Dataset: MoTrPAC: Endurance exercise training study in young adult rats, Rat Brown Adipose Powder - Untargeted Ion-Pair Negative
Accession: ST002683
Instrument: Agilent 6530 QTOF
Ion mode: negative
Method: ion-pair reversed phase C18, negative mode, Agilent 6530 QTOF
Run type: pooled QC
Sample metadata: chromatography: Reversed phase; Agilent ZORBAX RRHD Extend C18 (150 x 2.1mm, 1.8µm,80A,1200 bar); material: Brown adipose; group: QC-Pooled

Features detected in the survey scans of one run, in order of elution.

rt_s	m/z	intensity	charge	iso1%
397	146.983	3.4e3	-	-
397	491.113	3.1e3	-	-
397	315.096	3.0e3	-	-
397	563.043	2.2e3	-	-
397	391.077	2.2e3	-	-
397	297.084	2.0e3	-	-
397	587.132	1.9e3	-	-
398	287.080	8.6e3	-	-
398	285.086	8.4e3	-	-
398	431.148	8.4e3	1	34
398	361.071	7.7e3	-	-
398	363.066	7.6e3	-	-
398	443.074	5.5e3	-	-
398	334.018	5.2e3	-	-
398	487.088	5.1e3	-	-
398	409.166	5.0e3	-	-
398	507.134	4.6e3	-	-
398	316.980	4.1e3	-	-
398	429.153	3.9e3	-	-
398	485.091	3.8e3	1	47
398	463.038	3.6e3	-	-
398	325.035	3.4e3	-	-
398	369.083	3.3e3	-	-
398	367.087	3.2e3	-	-
398	117.929	3.2e3	-	-
398	493.109	3.1e3	-	-
398	509.129	3.0e3	-	-
398	411.161	3.0e3	-	-
398	115.921	2.7e3	-	-
398	505.002	2.6e3	-	-
398	543.049	2.3e3	-	-
398	407.172	2.2e3	-	-
398	301.055	2.0e3	-	-
398	399.026	1.9e3	-	-
399	299.006	6.6e3	-	-
399	445.068	6.2e3	1	30
399	323.041	3.2e3	-	-
399	589.136	3.2e3	-	-
399	132.924	3.0e3	-	-
399	92.928	2.7e3	-	-
399	321.016	2.4e3	-	-
399	99.926	2.4e3	-	-
399	401.024	2.4e3	-	-
399	357.096	2.3e3	-	-
399	480.983	2.3e3	-	-
399	505.138	2.1e3	-	-
399	309.062	2.1e3	-	-
399	303.050	1.9e3	-	-
400	141.017	6.5e3	-	-
400	381.009	5.7e3	-	-
400	341.025	4.4e3	-	-
400	374.992	4.0e3	-	-
400	340.994	3.8e3	-	-
400	461.049	2.6e3	-	-
400	124.008	2.6e3	-	-
400	305.022	2.5e3	-	-
400	387.024	2.3e3	-	-
400	498.989	2.1e3	-	-
401	103.041	4.9e3	-	-
401	346.297	3.8e3	-	-
401	438.995	3.2e3	-	-
402	274.993	4.9e3	-	-
402	356.995	3.9e3	-	-
402	432.981	3.4e3	-	-
402	457.051	3.4e3	-	-
402	283.021	2.6e3	-	-
402	389.005	2.5e3	-	-
402	550.993	2.5e3	-	-
402	458.058	2.2e3	-	-
402	248.035	2.0e3	-	-
403	350.978	9.4e3	-	-
403	453.018	9.0e3	-	-
403	484.958	6.5e3	-	-
403	335.012	3.5e3	-	-
403	434.065	3.5e3	-	-
403	647.013	2.6e3	-	-
403	672.939	2.4e3	-	-
403	834.996	2.3e3	-	-
403	529.004	2.2e3	-	-
403	294.936	2.1e3	-	-
403	403.037	2.0e3	-	-
404	656.973	5.4e3	-	-
404	328.996	5.0e3	-	-
404	574.963	4.6e3	-	-
404	819.026	4.0e3	-	-
404	464.925	3.9e3	-	-
404	437.057	3.6e3	-	-
404	850.970	3.2e3	-	-
404	1013.021	2.8e3	-	-
404	844.954	2.7e3	-	-
405	724.995	1.0e4	1	18
405	386.985	9.9e3	-	-
405	1097.020	9.6e3	1	26
405	897.008	8.8e3	1	28
405	746.977	7.3e3	-	-
405	634.991	7.2e3	-	-
405	570.954	7.0e3	-	-
405	1112.986	6.9e3	1	32
405	925.007	6.8e3	1	35
405	268.978	6.6e3	-	-
405	286.948	6.1e3	-	-
405	797.046	5.7e3	-	-
405	742.968	5.4e3	-	-
405	1075.037	5.0e3	-	-
405	991.040	4.7e3	-	-
405	592.936	4.2e3	-	-
405	420.923	4.0e3	-	-
405	1069.019	4.0e3	-	-
405	1016.967	3.8e3	-	-
405	1185.033	3.7e3	-	-
405	732.025	3.7e3	-	-
405	650.958	3.6e3	-	-
405	1022.984	3.5e3	-	-
405	572.952	3.3e3	-	-
405	580.984	3.2e3	-	-
405	470.902	3.2e3	-	-
405	288.943	3.1e3	-	-
405	1130.959	3.1e3	-	-
405	1179.017	3.0e3	-	-
405	822.971	2.7e3	-	-
405	1038.947	2.6e3	1	50
405	478.946	2.6e3	-	-
405	764.949	2.6e3	-	-
405	936.964	2.5e3	-	-
405	1134.967	2.4e3	1	46
405	1194.998	2.3e3	-	-
405	946.986	2.3e3	-	-
405	1188.980	2.2e3	-	-
405	1110.990	2.1e3	-	-
405	396.036	2.0e3	-	-
405	468.902	1.9e3	-	-
405	985.024	1.9e3	-	-
406	253.010	9.3e3	-	-
406	918.991	7.9e3	1	23
406	398.940	7.4e3	1	17
406	666.058	5.3e3	1	20
406	828.988	4.9e3	-	-
406	752.992	4.7e3	-	-
406	940.971	4.5e3	1	27
406	494.045	3.1e3	-	-
406	250.972	2.6e3	-	-
406	768.960	2.6e3	-	-
406	1118.999	2.6e3	1	42
406	137.987	2.4e3	-	-
406	447.005	2.1e3	-	-
407	395.005	5.3e3	-	-
407	502.988	4.9e3	-	-
407	524.970	4.0e3	-	-
407	477.010	3.1e3	-	-
407	679.011	3.1e3	-	-
407	504.985	1.9e3	-	-
408	491.031	8.6e3	1	15
408	435.021	7.3e3	1	18
408	373.024	5.8e3	-	-
408	611.044	3.9e3	-	-
408	506.998	3.8e3	-	-
408	313.003	2.9e3	-	-
408	352.955	2.7e3	-	-
408	787.149	2.5e3	-	-
409	379.039	5.2e3	-	-
409	457.002	4.7e3	-	-
409	1024.043	2.9e3	-	-
409	319.018	2.0e3	-	-
410	543.078	9.6e3	1	20
410	439.031	6.4e3	-	-
410	265.004	6.2e3	-	-
410	445.047	5.8e3	1	19
410	565.060	4.5e3	-	-
410	583.031	3.3e3	-	-
410	561.050	3.1e3	-	-
410	434.349	2.9e3	1	47
410	499.050	2.7e3	-	-
411	389.037	9.4e3	1	24
411	345.011	4.9e3	-	-
411	311.073	4.8e3	-	-
411	481.128	4.7e3	-	-
411	513.087	3.8e3	-	-
411	469.056	3.8e3	-	-
411	437.102	3.7e3	1	26
411	515.066	3.4e3	-	-
411	449.057	3.1e3	-	-
411	393.076	2.8e3	-	-
411	521.033	2.3e3	-	-
411	517.066	2.2e3	-	-
411	220.978	2.1e3	-	-
412	261.029	8.5e3	-	-
412	387.059	8.0e3	-	-
412	185.043	7.4e3	-	-
412	557.113	6.5e3	-	-
412	218.982	4.6e3	-	-
412	426.078	3.9e3	1	30
412	188.018	2.7e3	-	-
413	180.843	8.8e3	-	-
413	132.924	5.8e3	-	-
413	115.921	3.1e3	-	-
413	425.034	3.0e3	-	-
413	346.058	2.9e3	-	-
413	189.041	2.9e3	-	-
413	743.124	2.4e3	1	52
414	178.845	7.7e3	-	-
414	382.051	2.8e3	-	-
414	300.985	2.4e3	-	-
415	489.053	3.9e3	-	-
415	450.038	3.1e3	-	-
415	374.050	2.9e3	-	-
415	549.022	2.4e3	-	-
415	382.987	2.1e3	-	-
415	486.042	2.1e3	-	-
415	283.955	2.0e3	-	-
416	248.021	8.1e3	-	-
416	338.033	6.6e3	-	-
416	406.010	6.6e3	-	-
416	250.996	6.4e3	-	-
416	467.075	6.4e3	-	-
416	79.958	5.5e3	-	-
416	1087.021	4.3e3	1	35
416	321.088	3.9e3	-	-
416	324.008	3.9e3	-	-
416	281.959	3.7e3	-	-
416	437.030	3.6e3	-	-
416	544.033	3.3e3	-	-
416	488.015	3.2e3	-	-
416	423.985	2.9e3	-	-
416	381.998	2.8e3	-	-
416	584.269	2.8e3	-	-
416	412.028	2.6e3	-	-
416	534.252	2.4e3	-	-
416	513.016	2.3e3	-	-
416	457.987	2.0e3	-	-
416	560.305	2.0e3	-	-
416	124.008	1.9e3	-	-
417	733.061	9.1e3	1	28
417	265.943	8.1e3	-	-
417	533.053	7.3e3	-	-
417	555.033	5.4e3	-	-
417	667.083	3.3e3	1	27
417	330.024	3.3e3	-	-
417	485.981	2.8e3	-	-
417	570.017	2.2e3	-	-
417	106.981	2.0e3	-	-
417	489.004	2.0e3	-	-
417	363.963	2.0e3	-	-
418	455.146	8.2e3	-	-
418	755.043	7.3e3	1	21
418	310.102	5.6e3	-	-
418	403.976	3.2e3	-	-
418	477.128	2.9e3	-	-
418	560.021	2.7e3	-	-
418	285.977	2.6e3	-	-
418	460.133	2.4e3	-	-
418	409.992	2.1e3	-	-
418	399.976	2.0e3	-	-
419	372.047	5.5e3	-	-
419	290.958	4.9e3	-	-
419	777.025	3.4e3	-	-
419	394.030	3.3e3	-	-
419	521.983	3.2e3	-	-
419	577.013	2.9e3	-	-
419	689.066	2.9e3	-	-
419	422.093	2.1e3	-	-
419	210.912	2.1e3	-	-
419	351.139	2.0e3	-	-
419	392.106	2.0e3	-	-
420	780.175	5.2e3	1	29
420	372.961	4.4e3	-	-
420	110.986	3.7e3	-	-
420	701.112	3.5e3	1	42
420	160.062	2.3e3	-	-
420	304.982	2.1e3	-	-
420	470.010	2.0e3	-	-
421	296.973	3.6e3	-	-
421	318.048	3.6e3	-	-
422	283.998	5.9e3	1	29
422	140.083	5.6e3	-	-
422	266.076	3.6e3	-	-
422	364.045	3.3e3	-	-
422	356.089	2.4e3	-	-
422	369.153	2.3e3	-	-
422	378.071	2.3e3	-	-
422	391.135	2.1e3	-	-
422	282.042	2.0e3	-	-
423	269.051	3.7e3	-	-
423	288.059	3.1e3	-	-
423	454.963	2.8e3	-	-
423	390.933	2.5e3	-	-
424	291.077	6.2e3	-	-
424	219.978	3.4e3	-	-
424	476.958	1.9e3	-	-
425	715.128	3.3e3	1	39
425	392.968	3.0e3	-	-
426	340.995	7.4e3	-	-
426	398.982	6.0e3	1	29
426	387.026	5.1e3	-	-
426	474.968	4.2e3	-	-
426	176.989	3.9e3	-	-
426	100.934	3.6e3	-	-
426	456.994	3.2e3	-	-
426	598.959	2.9e3	1	45
426	469.029	2.6e3	-	-
427	505.001	7.3e3	-	-
427	305.024	5.8e3	-	-
427	463.012	5.5e3	-	-
427	480.984	5.5e3	1	28
427	587.005	4.4e3	-	-
427	374.992	4.3e3	-	-
427	516.955	4.3e3	1	22
427	276.942	4.0e3	-	-
427	358.946	3.8e3	-	-
427	416.983	3.8e3	-	-
427	580.987	3.4e3	-	-
427	440.964	3.3e3	-	-
427	556.969	3.0e3	-	-
427	143.991	3.0e3	-	-
427	99.926	2.8e3	-	-
427	514.983	2.3e3	-	-
427	347.012	2.2e3	-	-
427	243.027	2.0e3	-	-
428	498.985	6.0e3	-	-
428	282.959	2.3e3	-	-
428	458.921	2.1e3	-	-
428	318.977	1.9e3	-	-
429	119.947	3.6e3	-	-
430	204.974	5.9e3	-	-
430	993.127	5.8e3	-	-
430	125.019	4.7e3	-	-
430	802.026	3.9e3	-	-
430	1064.625	3.1e3	2	87
430	796.074	2.6e3	-	-
430	220.974	2.5e3	-	-
430	766.086	2.0e3	-	-
431	774.097	8.6e3	1	35
431	248.965	6.0e3	-	-
431	319.044	5.4e3	-	-
431	603.049	3.9e3	-	-
431	578.026	3.2e3	-	-
431	699.081	2.8e3	-	-
431	955.617	1.9e3	-	-
432	700.075	3.4e3	-	-
432	951.608	2.2e3	2	80
433	831.115	4.1e3	-	-
433	620.051	2.6e3	-	-
433	778.041	2.1e3	-	-
434	698.078	7.8e3	-	-
434	576.031	7.0e3	1	27
434	1012.629	6.7e3	2	93
434	982.152	6.6e3	1	43
434	1006.152	6.0e3	-	-
434	673.093	3.6e3	2	55
434	787.117	2.2e3	1	65
434	800.025	2.0e3	1	47
435	782.060	8.0e3	1	28
435	1015.636	6.7e3	2	82
435	638.024	5.8e3	-	-
435	859.137	5.5e3	1	38
435	1023.622	3.0e3	2	81
435	962.597	2.9e3	-	-
435	820.091	2.8e3	1	35
435	730.090	2.2e3	-	-
435	681.074	2.2e3	-	-
435	842.072	2.2e3	1	52
436	954.615	5.9e3	2	63
436	726.043	5.3e3	1	25
436	300.042	5.1e3	-	-
436	922.129	4.6e3	1	46
436	764.032	3.2e3	-	-
436	655.995	2.5e3	-	-
436	826.106	2.3e3	-	-
437	119.948	3.0e3	-	-
439	1023.102	3.6e3	-	-
439	1105.105	2.5e3	1	35
441	344.026	7.8e3	1	15
441	421.971	7.6e3	-	-
441	667.079	7.2e3	1	23
441	385.041	6.5e3	1	14
441	582.074	3.6e3	1	32
441	429.008	3.3e3	-	-
441	968.148	2.9e3	1	30
441	437.986	2.7e3	-	-
441	442.002	2.4e3	-	-
441	990.132	2.4e3	-	-
441	491.998	2.0e3	-	-
442	426.029	9.5e3	-	-
442	502.015	6.3e3	-	-
442	420.016	4.8e3	-	-
442	508.032	3.9e3	-	-
442	523.994	2.6e3	-	-
442	343.998	2.6e3	-	-
442	604.055	2.3e3	-	-
442	765.052	2.0e3	-	-
443	480.034	3.9e3	-	-
443	511.013	2.7e3	-	-
443	422.038	2.5e3	-	-
444	676.118	3.1e3	-	-
444	519.987	2.2e3	-	-
444	218.008	2.0e3	-	-
444	461.959	2.0e3	-	-
445	440.086	6.5e3	-	-
445	374.993	4.5e3	-	-
445	522.968	4.0e3	-	-
445	556.972	3.6e3	1	31
